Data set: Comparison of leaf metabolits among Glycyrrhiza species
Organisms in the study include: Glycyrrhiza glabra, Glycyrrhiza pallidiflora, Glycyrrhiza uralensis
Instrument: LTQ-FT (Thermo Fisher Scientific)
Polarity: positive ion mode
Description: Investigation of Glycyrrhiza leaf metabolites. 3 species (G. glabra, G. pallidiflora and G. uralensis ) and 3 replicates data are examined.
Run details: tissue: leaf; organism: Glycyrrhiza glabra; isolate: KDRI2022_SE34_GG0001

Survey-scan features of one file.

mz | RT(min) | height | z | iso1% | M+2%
404.207 | 39.87 | 5.8e4 | 1 | 16 | -
409.162 | 39.87 | 5.5e4 | - | - | -
711.280 | 39.87 | 5.0e4 | 1 | 47 | -
309.998 | 39.87 | 4.1e4 | - | - | -
303.123 | 39.87 | 2.6e4 | - | - | -
371.113 | 39.89 | 5.5e4 | 1 | 21 | -
811.420 | 39.89 | 5.4e4 | - | - | -
952.513 | 39.89 | 4.1e4 | - | - | -
301.068 | 39.91 | 1.1e5 | - | - | -
301.074 | 39.91 | 1.0e5 | 1 | 13 | -
550.314 | 39.91 | 4.1e4 | - | - | -
957.469 | 39.91 | 3.9e4 | 1 | 43 | -
1297.637 | 39.93 | 6.8e4 | 1 | 82 | 36
965.488 | 39.93 | 3.6e4 | 1 | 69 | -
471.748 | 39.93 | 2.9e4 | 2 | 54 | -
965.447 | 39.93 | 2.8e4 | - | - | -
943.506 | 39.95 | 1.2e5 | 1 | 51 | 20
471.764 | 39.95 | 2.9e4 | - | - | -
376.039 | 39.97 | 1.1e5 | - | - | -
338.110 | 39.97 | 6.3e4 | - | - | -
356.118 | 39.97 | 4.8e4 | - | - | -
675.236 | 39.97 | 3.3e4 | - | - | -
675.256 | 39.99 | 2.8e4 | - | - | -
709.216 | 40.05 | 1.4e5 | 1 | 43 | -
731.211 | 40.05 | 1.3e5 | 1 | 35 | -
337.099 | 40.05 | 7.6e4 | 1 | 24 | -
337.104 | 40.05 | 5.0e4 | - | - | -
354.615 | 40.05 | 4.5e4 | - | - | -
726.220 | 40.05 | 4.1e4 | 1 | 34 | -
731.175 | 40.05 | 2.8e4 | 1 | 41 | -
354.606 | 40.08 | 3.8e4 | - | - | -
655.182 | 40.08 | 3.6e4 | - | - | -
283.060 | 40.08 | 3.0e4 | - | - | -
723.208 | 40.11 | 4.3e4 | - | - | -
369.096 | 40.11 | 2.9e4 | - | - | -
509.236 | 40.15 | 7.5e4 | - | - | -
504.281 | 40.15 | 6.1e4 | - | - | -
451.209 | 40.15 | 5.8e4 | - | - | -
374.194 | 40.15 | 5.4e4 | - | - | -
446.254 | 40.15 | 5.3e4 | - | - | -
